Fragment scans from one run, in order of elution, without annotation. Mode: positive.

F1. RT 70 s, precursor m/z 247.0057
(159.007, 100.0)
(187.003, 76.9)
(186.928, 65.6)
(168.917, 37.4)
(143.984, 36.4)
(168.991, 29.9)
(171.906, 29.8)
(125.000, 20.2)
(140.997, 18.2)
(143.012, 17.6)
(90.902, 15.3)
(153.894, 13.3)
(108.912, 8.3)
(204.939, 6.3)
(189.916, 5.6)
(125.971, 5.0)
(144.016, 4.4)
(160.012, 4.4)

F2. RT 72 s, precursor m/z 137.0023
(95.009, 100.0)
(95.999, 66.5)
(86.992, 64.4)
(104.016, 32.8)
(86.003, 30.7)
(116.008, 20.2)
(97.006, 10.8)
(77.987, 9.3)
(76.998, 5.9)
(87.049, 4.2)
(77.972, 4.0)
(120.960, 3.9)
(86.864, 3.9)
(88.970, 3.8)
(118.951, 3.6)
(90.859, 3.2)
(104.998, 3.1)

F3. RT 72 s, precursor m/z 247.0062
(159.007, 100.0)
(187.002, 60.5)
(171.904, 45.4)
(153.893, 42.9)
(186.928, 40.0)
(143.014, 32.3)
(168.916, 28.8)
(143.982, 23.0)
(168.989, 21.9)
(90.903, 16.2)
(189.913, 13.4)
(124.999, 13.3)
(140.994, 9.9)
(204.939, 8.9)
(108.913, 8.2)
(187.933, 7.7)
(125.972, 6.7)
(188.011, 6.3)

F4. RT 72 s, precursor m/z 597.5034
(528.499, 100.0)
(537.499, 32.6)
(528.994, 27.6)
(565.966, 24.9)
(519.491, 23.1)
(507.498, 20.1)
(172.996, 14.8)
(545.491, 9.9)
(563.945, 9.3)
(472.490, 9.1)
(538.007, 9.1)
(149.000, 9.0)
(319.924, 8.7)
(150.965, 8.5)
(433.945, 8.5)
(79.016, 8.2)
(95.012, 8.1)
(173.948, 7.6)

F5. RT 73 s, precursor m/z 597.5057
(528.498, 100.0)
(154.987, 29.1)
(519.489, 28.0)
(528.994, 23.0)
(565.964, 20.0)
(498.503, 16.5)
(537.510, 14.1)
(442.492, 13.9)
(170.960, 12.6)
(508.516, 12.3)
(507.504, 11.8)
(172.997, 11.6)
(451.493, 11.6)
(395.484, 10.9)
(473.221, 10.6)
(519.987, 10.4)
(453.944, 9.4)
(498.742, 7.8)

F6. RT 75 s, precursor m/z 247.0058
(187.001, 100.0)
(159.006, 91.4)
(186.929, 86.0)
(171.906, 65.4)
(153.895, 54.0)
(168.919, 48.4)
(168.991, 43.5)
(143.985, 41.1)
(143.013, 35.0)
(125.003, 26.8)
(140.999, 26.7)
(90.903, 15.5)
(204.936, 14.0)
(99.005, 12.7)
(109.978, 8.6)
(191.912, 7.7)
(94.995, 7.5)
(123.008, 7.3)

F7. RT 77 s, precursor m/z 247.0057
(159.008, 100.0)
(186.928, 76.2)
(171.903, 71.4)
(187.003, 58.3)
(168.991, 57.1)
(168.918, 46.7)
(143.010, 38.9)
(125.002, 26.5)
(140.995, 22.1)
(153.893, 21.8)
(189.913, 19.7)
(90.904, 14.6)
(125.973, 13.2)
(143.982, 11.1)
(204.945, 10.1)
(109.978, 9.3)
(171.979, 6.7)
(98.999, 6.3)

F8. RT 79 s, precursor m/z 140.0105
(97.007, 100.0)
(78.996, 43.6)
(99.001, 28.2)
(115.019, 15.4)
(125.977, 15.4)
(101.990, 9.2)
(117.003, 8.3)
(108.990, 8.1)
(134.971, 7.7)
(119.016, 7.5)
(77.014, 6.6)
(110.981, 6.2)
(109.011, 5.3)
(125.003, 3.6)

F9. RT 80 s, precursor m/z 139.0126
(97.007, 100.0)
(78.997, 24.1)
(122.969, 12.6)
(97.999, 8.0)
(88.986, 7.1)
(102.995, 6.5)
(100.984, 6.0)
(96.007, 5.9)
(139.014, 5.9)
(118.015, 5.1)
(90.978, 5.1)
(99.017, 4.9)
(101.993, 4.8)
(123.003, 4.6)
(124.991, 4.3)
(108.995, 4.3)
(94.972, 4.0)
(76.961, 3.8)

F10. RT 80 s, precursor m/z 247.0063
(159.008, 100.0)
(186.928, 61.0)
(187.004, 58.8)
(168.992, 39.4)
(143.012, 35.3)
(168.917, 33.4)
(171.904, 23.8)
(153.894, 23.5)
(140.997, 21.5)
(143.981, 20.2)
(189.918, 13.0)
(125.000, 12.3)
(126.923, 11.8)
(204.937, 10.9)
(171.978, 10.0)
(90.904, 9.5)
(108.911, 7.9)
(123.004, 5.2)

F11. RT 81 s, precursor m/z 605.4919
(170.958, 100.0)
(545.487, 78.4)
(152.947, 51.3)
(155.933, 22.5)
(545.994, 15.9)
(188.969, 13.7)
(171.958, 11.6)
(137.925, 11.3)
(247.935, 11.1)
(576.491, 8.8)
(153.949, 8.2)
(575.497, 7.5)
(566.481, 6.6)
(411.950, 6.4)
(565.962, 6.3)
(173.944, 6.1)
(123.981, 6.1)
(575.993, 5.7)

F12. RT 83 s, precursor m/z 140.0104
(97.008, 100.0)
(99.003, 54.5)
(124.964, 46.8)
(78.997, 33.0)
(80.992, 27.8)
(96.990, 26.2)
(109.980, 19.7)
(101.998, 17.4)
(117.017, 15.6)
(118.994, 9.6)
(110.982, 9.2)

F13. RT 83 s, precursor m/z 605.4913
(545.490, 100.0)
(170.958, 96.9)
(152.947, 44.7)
(155.935, 24.6)
(545.989, 23.9)
(188.969, 16.9)
(575.492, 16.8)
(137.923, 13.2)
(153.944, 9.1)
(566.485, 9.1)
(247.941, 7.7)
(546.483, 7.7)
(168.961, 7.6)
(565.965, 6.9)
(172.952, 6.7)
(489.471, 6.7)
(453.949, 6.6)
(433.952, 6.2)

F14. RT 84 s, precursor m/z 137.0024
(95.009, 100.0)
(95.999, 61.1)
(86.993, 60.0)
(104.012, 32.9)
(116.005, 22.5)
(86.004, 20.8)
(108.012, 11.1)
(77.985, 9.0)
(97.000, 8.7)
(87.995, 5.7)
(100.001, 5.6)
(74.012, 5.2)
(125.010, 4.4)
(90.029, 4.3)
(97.995, 4.3)
(96.985, 4.1)
(78.997, 3.7)
(118.947, 3.5)

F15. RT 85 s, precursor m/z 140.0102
(97.007, 100.0)
(99.003, 76.2)
(125.001, 37.1)
(122.990, 28.1)
(88.990, 23.7)
(74.080, 22.0)
(118.017, 21.4)
(83.985, 18.4)
(78.993, 17.8)
(101.994, 17.7)
(110.987, 17.3)
(124.962, 16.8)
(115.023, 16.1)
(137.984, 16.0)
(127.951, 14.4)
(111.022, 14.3)
(118.994, 9.4)

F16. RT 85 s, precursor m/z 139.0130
(97.008, 100.0)
(78.994, 52.1)
(122.969, 12.0)
(101.998, 9.8)
(96.011, 6.9)
(125.959, 5.8)
(79.018, 5.7)
(104.963, 5.5)
(99.009, 5.0)
(115.020, 3.8)
(127.002, 3.8)
(87.940, 3.7)
(90.989, 3.7)
(80.990, 3.4)

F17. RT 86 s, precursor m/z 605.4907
(170.958, 100.0)
(545.488, 95.2)
(152.947, 81.0)
(575.494, 43.3)
(545.991, 30.6)
(188.971, 29.1)
(155.933, 24.5)
(137.924, 23.2)
(247.930, 20.8)
(153.951, 18.3)
(172.954, 12.2)
(321.949, 12.0)
(489.467, 9.8)
(171.953, 9.2)
(168.963, 9.1)
(150.954, 8.3)
(566.481, 8.1)
(173.943, 7.7)

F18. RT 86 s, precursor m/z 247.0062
(159.007, 100.0)
(186.929, 74.5)
(187.002, 51.2)
(143.012, 39.3)
(168.992, 36.4)
(153.894, 36.4)
(125.002, 32.7)
(90.903, 30.2)
(143.983, 27.1)
(168.919, 24.5)
(108.913, 22.4)
(140.998, 21.5)
(171.905, 20.4)
(189.913, 14.1)
(171.980, 13.1)
(161.995, 10.1)
(125.973, 9.1)
(97.008, 6.2)

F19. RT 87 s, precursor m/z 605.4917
(545.485, 100.0)
(170.957, 92.0)
(152.948, 74.1)
(155.933, 34.4)
(137.925, 24.0)
(188.969, 19.6)
(545.982, 17.3)
(546.485, 14.3)
(173.948, 12.0)
(172.952, 11.7)
(321.929, 11.6)
(95.010, 9.7)
(168.963, 9.3)
(247.931, 9.3)
(544.491, 8.4)
(565.967, 8.3)
(123.991, 7.8)
(102.978, 7.8)

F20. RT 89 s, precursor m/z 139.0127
(97.008, 100.0)
(78.998, 27.6)
(79.020, 16.2)
(104.014, 12.5)
(122.968, 11.8)
(88.990, 10.9)
(132.986, 10.1)
(88.001, 9.7)
(86.996, 9.0)
(90.982, 8.4)
(100.993, 8.4)
(96.009, 8.3)
(107.984, 8.0)
(108.993, 6.1)
(109.993, 5.7)
(107.001, 5.7)
(89.988, 5.7)
(109.012, 5.3)

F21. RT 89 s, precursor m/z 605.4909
(545.487, 100.0)
(170.958, 95.8)
(152.947, 43.0)
(155.935, 25.6)
(545.993, 12.9)
(575.486, 9.9)
(247.934, 9.4)
(137.923, 8.9)
(536.478, 8.7)
(544.493, 7.6)
(188.966, 7.5)
(565.958, 7.1)
(489.484, 7.0)
(546.493, 6.8)
(566.502, 6.6)
(453.949, 6.3)
(545.956, 5.2)
(321.928, 4.7)

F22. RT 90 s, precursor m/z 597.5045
(528.496, 100.0)
(519.498, 61.2)
(528.997, 44.0)
(537.505, 28.8)
(451.490, 19.9)
(498.496, 19.8)
(545.490, 14.1)
(537.982, 13.9)
(529.497, 13.7)
(170.957, 13.4)
(384.906, 11.5)
(321.922, 11.5)
(154.987, 11.4)
(545.959, 11.0)
(319.932, 10.6)
(524.443, 10.2)
(136.974, 9.7)
(524.701, 9.5)

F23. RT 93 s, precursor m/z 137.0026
(95.010, 100.0)
(86.993, 93.3)
(95.998, 89.0)
(104.012, 73.0)
(77.986, 38.6)
(116.006, 27.5)
(86.004, 23.1)
(97.002, 17.1)
(78.010, 16.2)
(95.074, 12.6)
(102.952, 11.7)
(76.997, 11.5)
(109.020, 9.4)
(98.985, 7.9)
(100.001, 7.9)
(87.994, 7.8)
(78.991, 6.8)
(125.012, 6.7)

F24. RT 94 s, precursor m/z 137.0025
(95.009, 100.0)
(96.000, 60.9)
(86.993, 43.9)
(104.015, 29.5)
(77.985, 20.6)
(125.011, 10.7)
(86.003, 9.6)
(87.998, 8.9)
(99.004, 8.1)
(91.995, 7.0)
(109.006, 6.8)
(89.978, 6.1)
(98.989, 5.9)
(87.930, 5.6)
(72.989, 5.1)
(110.980, 4.8)
(118.950, 4.8)
(102.953, 4.6)

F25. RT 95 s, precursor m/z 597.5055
(528.497, 100.0)
(528.997, 25.0)
(519.490, 24.9)
(537.513, 13.6)
(136.975, 13.4)
(545.962, 12.8)
(339.940, 10.5)
(451.546, 8.6)
(453.919, 7.1)
(154.986, 6.8)
(499.506, 6.4)
(529.206, 6.3)
(170.963, 6.2)
(189.045, 6.1)
(283.066, 5.9)
(95.016, 5.7)
(250.917, 5.5)
(265.938, 5.1)

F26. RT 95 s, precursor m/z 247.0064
(159.006, 100.0)
(187.003, 83.5)
(186.927, 72.3)
(143.011, 50.1)
(143.982, 46.0)
(153.894, 44.1)
(168.992, 43.7)
(171.905, 41.2)
(125.001, 19.9)
(90.903, 18.2)
(168.918, 13.7)
(140.995, 12.0)
(189.914, 9.4)
(171.979, 7.7)
(108.911, 7.2)
(157.014, 7.1)
(204.941, 6.0)
(155.894, 6.0)

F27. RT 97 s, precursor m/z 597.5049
(528.494, 100.0)
(507.507, 16.9)
(529.498, 16.5)
(95.009, 15.9)
(451.496, 15.4)
(498.989, 11.7)
(154.994, 10.2)
(519.500, 9.2)
(545.953, 9.0)
(528.996, 8.7)
(519.997, 8.4)
(480.470, 7.8)
(537.512, 7.2)
(321.936, 6.9)
(498.503, 6.1)
(152.944, 5.9)
(79.021, 5.8)
(254.042, 5.7)

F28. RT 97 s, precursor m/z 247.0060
(159.007, 100.0)
(187.002, 48.3)
(186.927, 44.4)
(143.012, 40.9)
(143.983, 37.7)
(171.905, 27.9)
(168.919, 27.4)
(140.999, 25.1)
(168.991, 24.2)
(153.892, 21.7)
(90.902, 16.8)
(125.000, 14.5)
(160.010, 7.6)
(189.917, 7.1)
(108.913, 6.5)
(144.012, 5.3)
(97.005, 4.5)
(204.937, 4.4)

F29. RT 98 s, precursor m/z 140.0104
(124.967, 100.0)
(88.992, 46.3)
(97.006, 38.9)
(110.011, 32.3)
(117.976, 31.1)
(104.958, 31.0)
(78.997, 23.7)
(99.001, 19.3)
(89.990, 19.2)
(107.963, 16.1)
(96.981, 13.4)
(92.995, 13.3)
(98.008, 13.0)
(80.993, 11.3)
(117.010, 10.4)
(125.971, 10.4)
(125.000, 9.4)

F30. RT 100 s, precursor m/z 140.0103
(97.008, 100.0)
(117.015, 49.0)
(99.004, 45.3)
(88.991, 23.7)
(124.962, 20.2)
(101.991, 15.2)
(119.013, 15.1)
(129.008, 11.4)
(95.960, 11.2)
(107.960, 11.2)
(133.952, 10.2)
(98.989, 9.3)
(136.974, 9.3)
(80.992, 8.8)
(127.950, 7.3)

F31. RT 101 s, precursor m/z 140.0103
(97.007, 100.0)
(99.002, 52.2)
(110.009, 37.5)
(79.021, 34.6)
(88.991, 27.7)
(80.995, 27.7)
(78.997, 23.9)
(124.968, 20.1)
(92.972, 17.7)
(79.984, 17.3)
(101.994, 16.1)
(117.017, 15.7)
(122.969, 15.3)
(125.972, 14.7)
(95.016, 14.3)
(96.005, 13.5)
(126.981, 13.3)
(124.002, 13.1)

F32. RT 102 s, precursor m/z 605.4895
(170.958, 100.0)
(545.488, 73.0)
(152.947, 47.9)
(155.934, 22.8)
(545.991, 18.4)
(546.493, 15.5)
(171.956, 11.8)
(188.968, 11.6)
(247.932, 11.4)
(565.960, 11.3)
(168.960, 9.0)
(575.488, 8.7)
(137.927, 7.6)
(566.971, 7.3)
(299.926, 7.1)
(566.491, 7.1)
(536.494, 7.1)
(436.954, 6.5)

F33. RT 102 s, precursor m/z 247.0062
(159.007, 100.0)
(186.929, 68.3)
(187.002, 67.9)
(143.984, 43.0)
(143.011, 38.8)
(171.904, 38.7)
(153.895, 27.5)
(168.994, 24.3)
(140.994, 22.4)
(125.002, 21.6)
(168.917, 20.5)
(108.912, 18.3)
(189.915, 9.7)
(204.937, 5.8)
(171.973, 4.8)
(126.921, 4.4)
(109.981, 4.1)
(196.858, 3.3)

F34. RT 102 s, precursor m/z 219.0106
(159.008, 100.0)
(143.982, 37.4)
(79.022, 15.4)
(219.013, 15.1)
(122.987, 15.0)
(140.995, 12.7)
(145.981, 10.6)
(97.008, 10.1)
(160.011, 9.0)
(143.958, 8.3)
(161.991, 8.0)
(99.003, 7.3)
(158.953, 7.3)
(143.928, 6.4)
(128.995, 6.4)
(107.963, 5.7)
(176.981, 5.5)
(171.960, 5.0)

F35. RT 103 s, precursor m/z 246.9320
(159.007, 100.0)
(186.927, 75.2)
(187.002, 57.2)
(171.905, 42.9)
(143.982, 41.8)
(153.895, 37.4)
(143.014, 34.6)
(168.918, 24.7)
(168.991, 20.7)
(90.902, 20.3)
(140.998, 18.5)
(125.005, 17.7)
(189.917, 17.6)
(204.941, 10.5)
(185.007, 10.1)
(108.916, 9.3)
(126.924, 8.2)
(125.977, 8.1)

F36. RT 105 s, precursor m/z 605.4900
(170.957, 100.0)
(545.491, 90.7)
(152.947, 52.2)
(575.496, 34.8)
(188.970, 28.1)
(566.487, 16.7)
(545.989, 14.6)
(565.957, 13.8)
(536.480, 13.0)
(137.925, 12.9)
(171.959, 10.8)
(155.932, 10.6)
(546.486, 10.6)
(168.964, 8.4)
(547.502, 7.4)
(154.945, 6.4)
(454.919, 6.3)
(123.994, 5.8)

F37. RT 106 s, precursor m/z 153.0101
(97.008, 100.0)
(140.980, 75.5)
(110.020, 63.1)
(78.997, 63.1)
(141.016, 58.8)
(101.015, 58.4)
(118.018, 47.1)
(141.988, 42.1)
(104.996, 30.6)
(123.010, 30.5)
(139.004, 23.7)
(88.991, 22.6)
(132.014, 19.7)
(90.946, 19.1)
(79.021, 16.9)
(120.988, 14.5)
(74.930, 12.6)
(90.977, 12.2)

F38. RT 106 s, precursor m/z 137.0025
(95.009, 100.0)
(95.997, 59.6)
(86.994, 45.7)
(104.015, 40.7)
(77.987, 35.4)
(86.004, 29.5)
(94.040, 25.8)
(125.010, 14.9)
(87.992, 11.4)
(120.963, 10.3)
(116.006, 7.6)
(102.952, 6.0)
(78.075, 5.1)
(97.001, 4.0)
(108.962, 3.8)
(135.034, 3.7)
(75.016, 3.6)
(120.983, 3.4)

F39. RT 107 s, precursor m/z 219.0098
(159.009, 100.0)
(143.984, 60.6)
(140.996, 18.0)
(219.012, 12.6)
(99.000, 12.5)
(158.956, 11.8)
(125.973, 9.3)
(122.986, 9.2)
(174.987, 7.0)
(201.004, 7.0)
(93.989, 6.0)
(159.109, 5.4)
(150.006, 5.2)
(141.985, 4.9)
(78.993, 4.6)
(143.932, 4.1)
(161.003, 4.1)
(168.963, 4.1)

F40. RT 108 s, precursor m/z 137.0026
(95.008, 100.0)
(86.992, 91.2)
(95.998, 40.4)
(104.014, 32.9)
(86.003, 23.1)
(116.010, 13.1)
(77.986, 11.7)
(97.005, 5.5)
(107.991, 5.5)
(94.863, 5.2)
(78.988, 5.2)
(118.002, 5.1)
(95.121, 4.9)
(122.039, 4.1)
(105.013, 4.0)
(134.980, 3.9)
(94.042, 3.8)
(96.096, 3.8)

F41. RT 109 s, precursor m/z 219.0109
(159.008, 100.0)
(143.984, 91.9)
(141.000, 32.2)
(204.092, 24.4)
(158.955, 21.0)
(219.014, 17.5)
(157.014, 14.8)
(125.973, 8.4)
(115.044, 7.5)
(170.983, 6.7)
(78.966, 6.5)
(143.928, 6.5)
(125.923, 6.2)
(110.008, 5.8)
(117.013, 5.5)
(139.001, 5.4)
(176.979, 5.4)
(89.996, 5.3)

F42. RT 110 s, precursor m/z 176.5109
(95.009, 100.0)
(104.014, 53.8)
(86.003, 28.5)
(116.006, 20.8)
(146.008, 18.1)
(96.001, 14.0)
(125.011, 13.5)
(86.993, 11.0)
(76.997, 7.5)
(77.988, 4.1)
(118.000, 3.3)
(107.001, 3.2)

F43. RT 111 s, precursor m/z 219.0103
(159.007, 100.0)
(143.983, 31.4)
(158.956, 23.0)
(219.010, 16.9)
(97.010, 15.2)
(140.995, 13.3)
(125.972, 12.5)
(98.998, 9.3)
(201.001, 9.1)
(119.995, 7.3)
(146.962, 5.8)
(85.011, 5.1)
(90.950, 4.9)
(145.981, 4.7)
(141.998, 4.5)
(173.073, 4.4)
(164.963, 4.2)
(127.967, 3.9)

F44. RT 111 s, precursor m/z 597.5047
(528.495, 100.0)
(519.490, 40.6)
(537.504, 22.7)
(136.974, 15.0)
(451.495, 15.0)
(528.996, 14.5)
(545.946, 13.4)
(507.504, 12.5)
(519.989, 11.1)
(565.974, 10.2)
(154.986, 9.5)
(498.498, 9.5)
(174.000, 9.3)
(172.996, 8.9)
(545.489, 6.8)
(172.006, 6.3)
(247.930, 5.8)
(489.491, 5.7)

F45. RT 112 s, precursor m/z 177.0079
(95.009, 100.0)
(104.014, 43.8)
(96.007, 28.3)
(86.003, 24.0)
(116.005, 22.4)
(117.004, 19.5)
(86.998, 14.0)
(105.013, 11.9)
(125.011, 11.5)
(118.001, 10.8)
(97.005, 9.0)
(147.004, 7.6)
(108.995, 6.0)
(146.009, 5.7)
(126.010, 4.8)
(87.999, 4.7)
(91.055, 4.5)
(76.999, 4.5)

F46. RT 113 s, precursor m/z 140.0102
(97.007, 100.0)
(99.001, 35.4)
(124.964, 34.8)
(78.997, 30.9)
(93.967, 13.0)
(118.020, 10.6)
(119.015, 9.9)
(131.993, 9.4)
(80.992, 9.1)
(106.944, 8.4)
(117.950, 7.9)
(119.955, 6.3)
(80.021, 6.2)
(90.988, 6.1)
(125.005, 5.7)
(125.973, 5.2)
(88.994, 5.1)
(108.970, 5.1)

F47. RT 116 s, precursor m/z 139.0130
(97.007, 100.0)
(122.967, 27.8)
(99.005, 21.8)
(118.016, 20.3)
(78.997, 17.6)
(115.017, 15.1)
(103.926, 11.5)
(108.990, 11.4)
(106.013, 11.2)
(100.996, 10.6)
(88.964, 9.9)
(81.042, 9.8)
(109.077, 9.6)
(90.982, 9.3)
(77.010, 8.5)
(120.987, 8.1)
(98.003, 8.1)
(104.961, 7.2)

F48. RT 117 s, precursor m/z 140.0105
(97.009, 100.0)
(124.968, 30.8)
(110.008, 28.2)
(99.000, 27.4)
(125.973, 27.0)
(78.997, 22.9)
(117.015, 15.6)
(102.000, 11.6)
(122.986, 11.1)
(88.995, 11.0)
(137.947, 10.6)
(123.988, 9.9)
(100.995, 9.7)
(106.989, 9.6)
(124.989, 9.0)
(131.993, 8.8)
(127.938, 7.5)
(104.959, 7.2)

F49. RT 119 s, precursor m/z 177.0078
(95.009, 100.0)
(104.015, 44.1)
(96.006, 42.8)
(86.003, 38.6)
(116.006, 21.9)
(87.000, 18.7)
(105.011, 18.5)
(117.005, 16.1)
(125.011, 13.8)
(126.010, 11.5)
(118.000, 10.3)
(147.006, 9.4)
(76.996, 7.3)
(77.987, 6.7)
(108.996, 6.5)
(108.000, 6.5)
(97.005, 5.9)
(107.002, 5.6)

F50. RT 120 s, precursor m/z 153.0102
(97.008, 100.0)
(140.980, 34.8)
(101.014, 33.5)
(118.018, 18.6)
(109.011, 14.7)
(123.008, 14.3)
(141.020, 13.3)
(141.985, 12.4)
(139.000, 11.6)
(104.995, 11.2)
(120.988, 10.2)
(127.000, 10.2)
(78.995, 8.2)
(142.998, 7.7)
(88.989, 7.6)
(87.907, 7.6)
(110.018, 6.9)
(108.991, 6.5)

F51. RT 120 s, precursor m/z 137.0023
(95.009, 100.0)
(86.992, 63.1)
(95.998, 42.2)
(86.004, 38.0)
(104.015, 24.0)
(116.006, 11.9)
(77.986, 9.8)
(87.996, 8.7)
(102.949, 5.8)
(106.999, 5.5)
(106.011, 5.2)
(78.997, 5.0)
(91.982, 3.5)
(97.000, 3.3)
(87.929, 3.3)
(125.014, 3.2)

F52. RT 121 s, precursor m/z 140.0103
(99.003, 100.0)
(97.008, 55.9)
(78.997, 44.5)
(88.992, 30.2)
(124.999, 30.2)
(127.954, 29.9)
(110.010, 27.1)
(80.987, 26.9)
(125.970, 26.1)
(109.975, 22.8)
(101.980, 21.2)
(101.995, 19.2)
(88.001, 17.7)
(122.953, 17.7)
(117.018, 17.0)
(118.015, 15.3)
(104.957, 13.3)
(120.022, 12.7)

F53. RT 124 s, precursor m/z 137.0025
(95.998, 100.0)
(86.993, 95.5)
(95.009, 77.6)
(104.015, 62.7)
(77.987, 57.1)
(86.003, 44.6)
(116.006, 23.4)
(125.012, 12.7)
(76.996, 8.6)
(105.008, 7.1)
(87.997, 7.0)
(100.001, 5.1)
(95.121, 5.0)
(97.993, 4.7)
(74.105, 4.5)
(118.946, 4.4)
(79.013, 4.3)
(93.015, 4.1)

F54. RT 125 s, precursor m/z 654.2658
(654.273, 100.0)
(154.010, 9.7)
(257.060, 9.0)
(227.043, 9.0)
(153.009, 8.8)
(101.015, 8.5)
(271.072, 8.5)
(209.992, 7.7)
(138.093, 7.1)
(154.983, 6.9)
(609.184, 6.5)
(637.252, 6.2)
(450.072, 6.2)
(221.029, 6.1)
(636.253, 6.0)
(327.057, 5.9)
(274.956, 5.9)
(353.175, 5.6)

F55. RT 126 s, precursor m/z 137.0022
(95.009, 100.0)
(95.999, 97.1)
(86.993, 89.5)
(116.007, 36.4)
(77.987, 21.9)
(104.013, 21.3)
(86.005, 20.3)
(125.010, 10.9)
(108.008, 8.5)
(118.948, 7.9)
(113.022, 7.8)
(99.008, 7.5)
(97.007, 7.1)
(96.990, 5.5)
(106.997, 5.4)
(85.986, 5.0)
(92.090, 4.5)
(100.985, 4.3)

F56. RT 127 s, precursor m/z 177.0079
(95.008, 100.0)
(104.014, 45.4)
(86.003, 35.8)
(96.004, 24.4)
(116.007, 20.8)
(86.993, 18.2)
(147.006, 16.2)
(126.008, 12.2)
(117.002, 12.0)
(105.012, 11.4)
(146.008, 10.1)
(97.005, 9.4)
(76.997, 6.9)
(125.010, 6.0)
(91.054, 4.8)
(88.000, 4.4)
(118.000, 4.1)
(78.990, 3.8)

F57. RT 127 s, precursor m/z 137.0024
(95.009, 100.0)
(86.992, 72.2)
(104.015, 56.1)
(95.999, 45.1)
(86.003, 21.3)
(97.003, 19.4)
(116.006, 18.2)
(77.986, 16.0)
(76.995, 8.9)
(107.003, 6.7)
(102.955, 6.6)
(87.928, 5.3)
(78.978, 5.3)
(108.011, 4.6)
(69.981, 4.3)
(103.135, 4.3)
(125.011, 3.6)
(109.988, 3.5)

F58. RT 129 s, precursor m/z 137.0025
(95.009, 100.0)
(86.993, 99.8)
(95.999, 71.1)
(104.013, 46.1)
(77.987, 36.7)
(86.005, 34.9)
(97.006, 9.3)
(116.010, 9.1)
(87.997, 8.6)
(87.927, 7.8)
(107.990, 5.9)
(96.987, 5.9)
(78.992, 5.5)
(100.982, 5.2)
(125.010, 5.2)
(108.008, 4.1)
(76.991, 3.8)
(99.004, 3.7)

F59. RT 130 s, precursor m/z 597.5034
(528.501, 100.0)
(519.492, 35.7)
(529.005, 29.2)
(154.988, 16.4)
(537.505, 15.4)
(136.974, 14.0)
(498.495, 13.7)
(442.494, 10.6)
(321.930, 10.1)
(395.483, 8.2)
(480.655, 7.5)
(238.974, 7.0)
(267.999, 6.7)
(360.898, 6.5)
(546.007, 6.1)
(563.955, 6.0)
(170.962, 6.0)
(163.089, 6.0)

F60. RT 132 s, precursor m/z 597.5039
(528.498, 100.0)
(528.996, 20.4)
(537.502, 17.5)
(498.499, 16.2)
(136.976, 16.1)
(565.976, 14.2)
(519.474, 12.7)
(545.968, 11.7)
(529.507, 11.5)
(537.996, 11.1)
(350.016, 10.2)
(299.925, 9.7)
(528.814, 9.5)
(154.986, 9.4)
(235.088, 9.2)
(254.183, 9.1)
(410.996, 9.1)
(203.149, 8.7)

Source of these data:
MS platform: Maxis II HD Bruker q-TOF
Run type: standard
Study: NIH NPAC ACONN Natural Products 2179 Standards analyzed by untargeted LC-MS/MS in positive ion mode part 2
